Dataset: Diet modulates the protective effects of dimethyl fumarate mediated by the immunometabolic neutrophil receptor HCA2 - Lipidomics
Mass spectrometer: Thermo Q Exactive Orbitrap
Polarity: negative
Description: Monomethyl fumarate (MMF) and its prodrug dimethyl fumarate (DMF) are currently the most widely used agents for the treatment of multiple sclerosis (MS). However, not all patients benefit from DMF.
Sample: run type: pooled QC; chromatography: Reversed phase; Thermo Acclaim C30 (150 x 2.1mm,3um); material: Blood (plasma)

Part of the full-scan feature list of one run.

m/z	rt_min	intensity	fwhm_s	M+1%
556.317	3.28	7.5e5	12	-
1651.015	3.28	6.8e5	12	-
1162.725	3.28	5.4e5	12	-
473.281	3.32	7.7e5	11	-
1224.668	3.32	4.8e5	11	-
484.331	3.32	3.6e5	11	-
702.320	3.38	6.1e5	18	-
546.280	3.38	2.6e5	12	-
1926.169	3.42	5.2e5	17	98
2015.223	3.42	4.2e5	11	-
1970.196	3.42	4.2e5	14	124
2058.246	3.42	2.4e5	14	150
344.998	3.42	2.2e5	29	-
2104.279	3.42	1.8e5	8	-
300.005	3.42	1.1e5	25	-
524.335	3.47	4.3e5	17	30
464.314	3.47	3.6e5	11	-
660.349	3.47	2.3e5	11	-
307.264	3.47	1.6e5	11	-
838.295	3.47	9.8e4	11	-
1838.120	3.51	6.6e5	16	95
1794.094	3.51	6.5e5	16	86
1882.145	3.51	5.8e5	14	107
653.405	3.51	4.7e5	11	46
701.427	3.51	2.2e5	8	-
745.452	3.51	1.1e5	8	-
728.337	3.51	1.0e5	11	-
565.333	3.51	8.9e4	14	-
744.293	3.51	7.3e4	14	-
547.957	3.51	5.0e4	20	-
906.284	3.51	4.6e4	17	-
864.311	3.51	4.5e4	11	-
1706.043	3.56	6.2e5	17	80
1750.068	3.56	5.8e5	19	104
676.162	3.56	6.9e4	21	51
505.313	3.56	6.6e4	11	-
1774.033	3.56	5.0e4	11	-
391.285	3.56	4.3e4	17	-
436.283	3.60	6.1e5	14	27
1662.018	3.60	4.6e5	17	96
1617.990	3.60	4.0e5	17	87
622.334	3.60	2.8e5	14	27
690.321	3.60	1.6e5	14	34
594.339	3.60	1.3e5	11	-
463.291	3.60	1.1e5	14	-
826.296	3.60	6.5e4	14	-
662.326	3.60	6.4e4	11	-
730.314	3.60	5.0e4	14	-
544.317	3.60	4.6e4	11	-
562.314	3.60	4.4e4	14	-
1265.979	3.60	4.2e4	17	-
377.246	3.60	3.7e4	11	-
602.162	3.65	7.5e5	18	39
1229.331	3.65	4.9e5	14	66
1573.965	3.65	3.0e5	17	81
1529.939	3.65	2.0e5	17	76
269.248	3.65	1.5e5	17	20
413.306	3.65	1.5e5	12	-
494.289	3.65	1.4e5	12	-
1485.915	3.65	1.4e5	17	97
758.309	3.65	9.0e4	14	31
568.177	3.65	8.5e4	18	39
540.162	3.65	6.5e4	16	-
632.173	3.65	4.9e4	11	-
1245.327	3.65	4.6e4	11	-
959.165	3.65	4.6e4	14	-
682.150	3.70	4.0e5	16	34
750.137	3.70	2.8e5	16	39
674.184	3.70	1.8e5	18	37
658.173	3.70	1.4e5	21	43
818.125	3.70	1.2e5	16	-
586.166	3.70	8.1e4	19	40
636.144	3.70	8.1e4	14	56
1441.888	3.70	7.6e4	13	78
672.121	3.70	7.0e4	14	-
624.144	3.70	6.4e4	14	-
650.139	3.70	6.4e4	16	-
740.109	3.70	6.0e4	11	-
699.078	3.70	6.0e4	13	-
732.132	3.70	5.6e4	14	-
1289.389	3.70	5.0e4	14	89
453.262	3.70	4.8e4	14	-
981.148	3.70	4.6e4	14	-
378.153	3.70	3.8e4	27	-
557.108	3.75	5.6e5	10	33
485.069	3.75	5.5e5	10	-
580.362	3.75	3.8e5	15	-
520.341	3.75	2.7e5	13	-
462.299	3.75	2.0e5	11	-
667.308	3.75	1.8e5	11	-
674.219	3.75	1.5e5	21	50
466.294	3.75	1.3e5	13	-
271.228	3.75	8.8e4	13	-
524.299	3.75	8.7e4	11	-
1397.862	3.75	5.4e4	11	61
585.159	3.75	5.1e4	20	-
692.133	3.75	4.4e4	11	-
696.452	3.79	2.1e5	13	-
489.278	3.79	1.1e5	8	-
603.114	3.79	7.8e4	10	-
648.350	3.79	5.0e4	11	-
313.238	3.79	3.9e4	10	-
618.377	3.83	2.3e5	11	32
535.400	3.83	2.1e5	12	38
558.356	3.83	2.0e5	11	38
489.306	3.83	1.6e5	14	-
1205.514	3.83	1.5e5	11	85
976.287	3.83	1.4e5	8	46
680.055	3.83	1.2e5	11	-
339.199	3.83	1.1e5	35	-
295.264	3.83	1.1e5	14	-
1273.500	3.83	1.0e5	8	-
533.333	3.83	9.4e4	11	-
652.323	3.83	9.3e4	8	-
1064.699	3.83	6.7e4	17	-
1131.682	3.83	6.6e4	17	-
1199.670	3.83	6.3e4	11	-
772.324	3.86	6.5e5	10	43
1137.526	3.86	3.2e5	19	65
1887.036	3.86	3.0e5	20	-
840.312	3.86	2.8e5	8	46
1217.672	3.86	2.3e5	24	-
1271.725	3.86	1.6e5	22	-
694.430	3.86	1.5e5	11	41
1889.036	3.86	1.4e5	8	-
1219.671	3.86	1.0e5	8	-
935.348	3.86	1.0e5	8	-
698.319	3.86	9.6e4	8	-
1810.022	3.86	9.4e4	11	-
868.362	3.86	9.3e4	8	-
748.363	3.86	8.8e4	8	-
1286.661	3.86	8.6e4	8	-
419.317	3.86	8.1e4	8	-
634.409	3.86	8.0e4	8	-
297.243	3.86	7.4e4	22	-
830.283	3.86	7.3e4	8	-
718.353	3.86	7.1e4	8	-
1475.690	3.86	7.1e4	8	-
696.306	3.86	7.0e4	8	-
834.296	3.86	6.9e4	8	-
1089.708	3.86	6.7e4	8	-
362.166	3.86	6.3e4	11	-
373.311	3.86	6.1e4	14	-
1662.891	3.86	5.1e4	8	-
409.311	3.86	3.5e4	17	-
1363.675	3.89	5.8e5	24	-
327.233	3.89	3.1e5	8	-
1431.661	3.89	2.8e5	8	-
908.299	3.89	2.1e5	8	-
1353.647	3.89	1.3e5	8	-
1499.649	3.89	1.2e5	8	71
957.328	3.89	1.2e5	8	-
680.376	3.89	1.0e5	8	-
766.307	3.89	9.2e4	8	-
1311.659	3.89	8.4e4	8	-
1003.335	3.89	8.3e4	8	-
405.189	3.93	1.2e5	25	-
1820.052	3.96	6.1e5	22	-
2866.751	3.96	5.2e5	14	-
1149.683	3.96	3.1e5	22	102
1203.742	3.96	2.7e5	19	-
1175.688	3.96	2.2e5	13	-
1458.707	3.96	2.2e5	20	-
293.176	3.96	2.2e5	25	-
1241.714	3.96	2.1e5	11	-
2410.387	3.96	2.0e5	15	144
1230.707	3.96	1.8e5	20	-
610.371	3.96	1.3e5	19	-
2797.763	3.98	5.6e5	13	179
1081.698	3.98	5.2e5	10	50
1105.742	3.98	4.7e5	8	100
1605.058	3.98	4.3e5	10	88
1108.717	3.98	3.4e5	13	-
1915.083	3.98	3.2e5	10	-
1135.751	3.98	3.1e5	10	73
1176.697	3.98	3.0e5	19	-
585.352	3.98	2.7e5	19	-
1031.706	3.98	2.6e5	8	-
2198.399	3.98	2.5e5	10	-
816.539	3.98	2.1e5	15	-
1289.667	3.98	1.4e5	21	-
1642.108	4.03	4.5e5	10	-
509.288	4.03	4.5e5	10	-
1390.721	4.03	3.5e5	15	64
1063.690	4.03	2.9e5	13	-
1673.046	4.03	2.8e5	15	76
2233.442	4.03	2.4e5	13	-
650.366	4.03	2.2e5	18	-
1813.033	4.03	2.0e5	17	-
1700.060	4.03	1.9e5	13	-
568.001	4.03	1.9e5	16	-
419.256	4.03	1.9e5	10	-
507.330	4.03	1.7e5	18	-
1742.034	4.03	1.7e5	15	-
311.168	4.03	1.6e5	16	-
1221.681	4.03	1.5e5	12	-
568.715	4.03	1.3e5	16	-
1819.049	4.07	5.5e5	22	-
1061.678	4.07	5.4e5	13	-
1595.025	4.07	5.2e5	14	89
